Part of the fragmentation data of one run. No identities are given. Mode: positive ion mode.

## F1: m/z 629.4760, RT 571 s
[629.474, 51] [627.506, 7] [627.461, 6] [472.385, 4] [471.377, 5]
[375.247, 7] [348.220, 15] [347.219, 100] [346.214, 6] [345.202, 15]
[320.192, 4] [319.189, 12] [318.175, 17] [317.173, 92] [291.195, 6]
[283.258, 3] [221.118, 3] [167.108, 4]

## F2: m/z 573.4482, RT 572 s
[573.447, 65] [571.429, 6] [570.435, 5] [292.192, 6] [291.193, 39]
[289.175, 5] [287.157, 7] [264.165, 20] [263.161, 61] [261.142, 8]
[251.132, 5] [235.125, 10] [234.119, 13] [233.115, 100] [231.127, 5]
[153.129, 7] [135.121, 5] [127.075, 5]

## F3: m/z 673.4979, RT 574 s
[673.499, 100] [671.506, 17] [670.508, 12] [390.229, 12] [389.229, 52]
[388.250, 5] [387.238, 12] [387.220, 5] [386.240, 15] [385.233, 13]
[363.229, 5] [362.239, 6] [361.237, 16] [361.200, 10] [359.217, 7]
[333.166, 16] [283.264, 9] [255.229, 9]

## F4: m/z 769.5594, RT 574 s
[769.557, 78] [767.549, 34] [517.348, 14] [515.333, 24] [502.393, 11]
[487.303, 29] [486.291, 32] [485.287, 100] [484.271, 12] [483.273, 26]
[443.252, 11] [430.255, 11] [429.268, 14] [414.280, 10] [319.187, 11]
[289.140, 11] [269.248, 25] [262.251, 13]

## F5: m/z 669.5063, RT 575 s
[669.506, 51] [667.786, 31] [667.445, 22] [667.098, 16] [666.768, 20]
[413.263, 10] [389.233, 14] [387.218, 15] [386.239, 28] [385.233, 100]
[361.236, 9] [359.217, 9] [359.183, 9] [333.168, 11] [183.102, 10]
[175.137, 9] [167.105, 11] [125.099, 8]

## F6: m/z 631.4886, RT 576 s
[631.490, 34] [629.473, 20] [376.256, 6] [375.249, 10] [373.230, 5]
[348.224, 11] [347.219, 49] [345.204, 23] [333.198, 6] [320.193, 30]
[319.188, 100] [318.170, 5] [317.172, 17] [307.296, 5] [307.185, 19]
[287.158, 6] [283.263, 6] [255.229, 11]

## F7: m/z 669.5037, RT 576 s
[669.504, 31] [667.789, 10] [667.447, 16] [667.104, 13] [666.773, 15]
[413.262, 4] [389.230, 5] [387.257, 6] [387.218, 4] [386.237, 19]
[385.234, 100] [383.219, 4] [359.218, 5] [333.165, 5] [293.177, 3]
[167.108, 4]

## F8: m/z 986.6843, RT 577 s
[986.684, 100] [984.738, 31] [984.679, 24] [983.728, 50] [983.360, 20]
[882.589, 20] [669.499, 30] [589.438, 21] [475.287, 28] [319.210, 35]
[291.157, 32] [262.178, 28] [261.170, 38] [234.177, 32] [233.177, 24]
[203.128, 53] [117.089, 49] [87.044, 71]

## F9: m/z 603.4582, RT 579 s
[603.463, 11] [601.478, 32] [349.224, 5] [348.223, 12] [347.220, 75]
[320.186, 5] [319.189, 4] [317.202, 5] [283.261, 4] [263.157, 17]
[262.148, 22] [261.147, 100] [223.793, 4] [151.110, 5] [137.103, 4]
[135.114, 4] [109.063, 6] [101.059, 6]

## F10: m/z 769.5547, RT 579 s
[769.559, 100] [767.545, 15] [766.602, 5] [517.349, 12] [515.332, 11]
[513.353, 8] [513.322, 8] [489.306, 8] [489.280, 7] [487.302, 22]
[486.290, 24] [485.288, 95] [484.277, 5] [483.267, 11] [375.216, 6]
[223.092, 5] [151.113, 9] [125.092, 6]

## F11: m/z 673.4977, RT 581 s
[673.501, 100] [671.518, 31] [671.505, 30] [671.490, 31] [417.260, 15]
[415.282, 12] [390.240, 11] [389.232, 24] [387.245, 16] [387.213, 14]
[363.218, 14] [361.237, 15] [359.215, 13] [345.204, 12] [334.175, 14]
[333.167, 15] [283.261, 22] [97.065, 9]

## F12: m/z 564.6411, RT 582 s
[564.637, 100] [562.590, 16] [562.498, 6] [562.452, 6] [561.386, 6]
[515.330, 6] [315.883, 5] [310.309, 11] [309.334, 7] [298.353, 9]
[282.285, 8] [281.154, 7] [209.076, 6] [195.135, 6] [137.050, 5]
[121.049, 6] [106.965, 6] [101.059, 6]

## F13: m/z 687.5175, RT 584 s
[687.513, 100] [685.507, 46] [685.432, 11] [432.285, 17] [431.276, 79]
[405.257, 13] [404.246, 16] [403.245, 96] [402.231, 9] [401.266, 10]
[401.228, 24] [377.229, 24] [375.220, 13] [345.199, 11] [313.199, 11]
[229.152, 9] [175.131, 11] [117.095, 9]

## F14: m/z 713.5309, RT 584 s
[713.530, 61] [711.521, 10] [710.504, 3] [457.291, 3] [454.303, 3]
[433.290, 6] [432.276, 7] [431.276, 21] [430.263, 6] [429.263, 5]
[427.254, 5] [403.241, 5] [402.235, 23] [401.231, 100] [401.152, 4]
[399.218, 7] [385.237, 6] [119.085, 3]

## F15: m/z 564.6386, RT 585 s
[564.638, 100] [562.587, 6] [562.458, 7] [562.322, 8] [561.326, 10]
[515.323, 5] [310.309, 5] [309.329, 6] [298.352, 8] [285.333, 5]
[282.281, 6] [276.038, 5] [264.165, 6] [263.161, 28] [263.075, 5]
[253.928, 6] [137.057, 5] [100.112, 6]

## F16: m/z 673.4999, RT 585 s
[673.501, 100] [671.519, 62] [670.498, 18] [415.276, 24] [391.247, 10]
[390.233, 27] [389.229, 45] [388.252, 16] [387.249, 75] [363.215, 24]
[361.237, 16] [359.217, 17] [333.168, 17] [319.243, 8] [301.179, 10]
[291.197, 9] [284.263, 8] [231.112, 8]

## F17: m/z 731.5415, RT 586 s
[731.542, 100] [729.543, 56] [728.537, 12] [728.464, 9] [587.454, 11]
[447.274, 55] [446.245, 14] [445.290, 16] [445.250, 15] [430.266, 9]
[417.220, 14] [391.265, 12] [377.311, 10] [271.245, 10] [269.246, 20]
[235.129, 10] [175.099, 9] [161.129, 10]

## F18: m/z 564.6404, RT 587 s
[564.638, 100] [562.590, 11] [562.449, 4] [562.329, 6] [561.514, 6]
[561.458, 9] [561.327, 9] [400.247, 5] [314.344, 5] [312.332, 7]
[311.305, 5] [310.312, 7] [299.250, 4] [282.278, 8] [268.272, 6]
[264.164, 12] [263.166, 17] [135.116, 5]

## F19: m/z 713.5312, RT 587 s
[713.531, 97] [711.515, 25] [710.999, 10] [710.541, 9] [710.502, 17]
[457.283, 12] [432.281, 22] [431.277, 77] [430.304, 12] [429.257, 26]
[427.247, 13] [403.246, 23] [402.230, 24] [401.230, 100] [399.214, 22]
[385.234, 10] [151.112, 9] [141.089, 11]

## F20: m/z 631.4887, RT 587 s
[631.492, 29] [629.957, 4] [629.484, 13] [562.453, 5] [561.449, 11]
[349.225, 4] [348.221, 19] [347.219, 100] [345.241, 6] [319.190, 10]
[318.168, 4] [317.171, 8] [305.169, 5] [293.175, 6] [291.162, 6]
[233.075, 6] [181.085, 4] [149.095, 6]

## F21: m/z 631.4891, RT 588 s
[631.490, 22] [629.473, 5] [348.223, 22] [347.220, 100] [345.241, 6]
[345.211, 4] [319.188, 5]

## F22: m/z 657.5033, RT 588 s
[657.505, 55] [655.531, 7] [655.490, 14] [588.459, 6] [587.465, 14]
[373.236, 19] [361.237, 22] [359.225, 7] [348.229, 8] [347.220, 18]
[345.241, 7] [345.203, 10] [343.221, 6] [343.189, 5] [318.175, 21]
[317.173, 100] [311.257, 5] [255.207, 5]

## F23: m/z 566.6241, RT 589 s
[566.623, 100] [564.640, 58] [563.581, 4] [563.468, 6] [491.291, 4]
[312.332, 8] [310.308, 6] [309.328, 5] [298.347, 5] [296.328, 8]
[283.279, 5] [282.277, 5] [251.165, 4] [237.109, 5] [221.164, 5]
[159.118, 4] [123.080, 5] [115.078, 4]

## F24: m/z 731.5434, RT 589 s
[731.543, 100] [729.532, 46] [728.540, 14] [728.471, 10] [727.973, 8]
[449.286, 8] [448.284, 15] [447.272, 46] [419.241, 14] [417.226, 25]
[405.257, 10] [401.217, 17] [391.206, 10] [389.233, 9] [379.240, 10]
[293.180, 8] [159.118, 8] [151.110, 11]

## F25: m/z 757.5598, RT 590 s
[757.562, 100] [755.555, 48] [754.563, 23] [587.466, 17] [502.373, 11]
[501.364, 16] [499.319, 17] [475.308, 24] [473.285, 32] [473.247, 13]
[472.321, 14] [470.293, 11] [449.279, 17] [417.220, 18] [415.202, 11]
[351.219, 12] [283.267, 13] [261.147, 10]

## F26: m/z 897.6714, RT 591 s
[897.669, 100] [895.655, 46] [894.641, 13] [893.634, 16] [838.628, 12]
[779.569, 11] [641.400, 11] [630.407, 8] [615.419, 22] [613.410, 33]
[599.437, 8] [430.277, 8] [429.292, 9] [404.246, 10] [401.231, 9]
[307.146, 8] [167.105, 9] [147.079, 8]

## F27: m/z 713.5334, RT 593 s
[713.532, 56] [711.551, 7] [711.509, 16] [711.008, 7] [587.465, 7]
[575.461, 7] [432.276, 13] [431.279, 30] [429.296, 10] [429.261, 8]
[427.276, 6] [403.234, 12] [402.233, 30] [401.231, 100] [399.216, 6]
[249.153, 7] [233.119, 7] [177.091, 7]

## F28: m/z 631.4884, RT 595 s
[631.487, 16] [629.470, 4] [349.230, 4] [348.223, 24] [347.219, 100]
[319.190, 5] [209.083, 5]

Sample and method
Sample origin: Homo sapiens
Mass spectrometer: maXis
Preparation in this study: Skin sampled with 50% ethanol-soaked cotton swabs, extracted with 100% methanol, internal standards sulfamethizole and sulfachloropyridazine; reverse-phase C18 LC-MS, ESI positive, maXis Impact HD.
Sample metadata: side: Right; extract: methanol 100%; material: face skin swab; method: reverse phase C18, ESI positive, maXis Impact HD; time: lab visit; clinical group: transplant recipients, chronic illness; treatment: immunosuppressant therapy after organ transplant
Data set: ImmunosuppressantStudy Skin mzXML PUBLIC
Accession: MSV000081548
